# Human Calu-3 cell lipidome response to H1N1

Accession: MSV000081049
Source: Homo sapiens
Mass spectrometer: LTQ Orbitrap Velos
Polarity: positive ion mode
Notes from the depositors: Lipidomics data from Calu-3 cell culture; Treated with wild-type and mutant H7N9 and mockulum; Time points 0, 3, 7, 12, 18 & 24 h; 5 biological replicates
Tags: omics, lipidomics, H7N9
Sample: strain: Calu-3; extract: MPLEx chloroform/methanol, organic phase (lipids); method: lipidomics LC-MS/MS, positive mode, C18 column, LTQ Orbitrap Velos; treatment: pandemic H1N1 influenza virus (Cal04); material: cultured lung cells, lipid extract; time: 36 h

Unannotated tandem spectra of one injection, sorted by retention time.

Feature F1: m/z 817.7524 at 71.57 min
257.2441[137];229.2128[97];185.0744[104];184.0705[999];123.1151[96];121.0996[96];111.1154[209];109.0996[133];97.0999[450];95.0843[183]

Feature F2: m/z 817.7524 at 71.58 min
799.8120[110];743.7554[51];589.5883[726];575.5767[123];563.5906[611];561.5533[999];549.5260[245];535.5553[553];321.2612[57];293.2280[55]

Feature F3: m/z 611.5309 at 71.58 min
313.2466[456];295.2362[493];135.1153[442];131.0838[539];121.0994[470];119.0839[525];97.0998[790];95.0843[999];93.0686[669];91.0530[446]

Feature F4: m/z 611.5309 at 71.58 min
387.3258[146];371.3815[421];369.2719[622];313.3466[250];295.2555[999];281.2637[614];227.1367[214];225.2451[290];185.2077[163];169.1723[216]

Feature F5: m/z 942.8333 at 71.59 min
645.5722[366];643.5560[999];629.5413[419];617.5412[275];615.5252[275];603.5256[337];135.1149[274];121.0995[273];109.0997[371];95.0843[524]

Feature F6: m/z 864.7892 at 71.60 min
591.5249[999];579.5267[311];577.5093[518];565.5105[620];563.4932[402];551.4937[186];239.2330[128];123.1150[127];109.0997[170];95.0843[237]

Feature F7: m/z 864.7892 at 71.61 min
847.7690[153];619.6542[77];605.6445[99];593.6737[68];591.5848[999];579.6349[374];577.5369[612];565.5768[735];563.5209[549];551.5977[358]

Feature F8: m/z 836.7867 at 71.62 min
819.7924[999];591.6830[151];565.6261[387];564.6307[401];563.5092[625];562.8016[276];551.5630[153];537.5475[379];536.5836[141];535.5277[235]

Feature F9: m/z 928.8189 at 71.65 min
655.5560[591];629.5398[463];627.5239[921];605.5408[999];579.5258[777];341.2999[585];339.2840[353];121.0994[436];109.0996[440];95.0842[660]

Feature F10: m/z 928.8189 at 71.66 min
911.8452[999];893.8850[75];655.6908[234];631.6416[48];629.6308[215];627.6212[455];607.5812[122];605.5938[749];603.6046[59];579.6154[303]

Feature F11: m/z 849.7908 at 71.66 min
831.0742[936];786.5223[201];766.0709[592];763.6893[190];607.7354[999];577.7480[684];567.3750[479];550.5596[390];400.6776[202];244.8305[198]

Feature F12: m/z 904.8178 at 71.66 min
631.5566[480];605.5416[999];603.5259[216];577.5103[614];293.2798[98];265.2489[175];135.1149[85];109.0998[158];97.0999[101];95.0843[193]
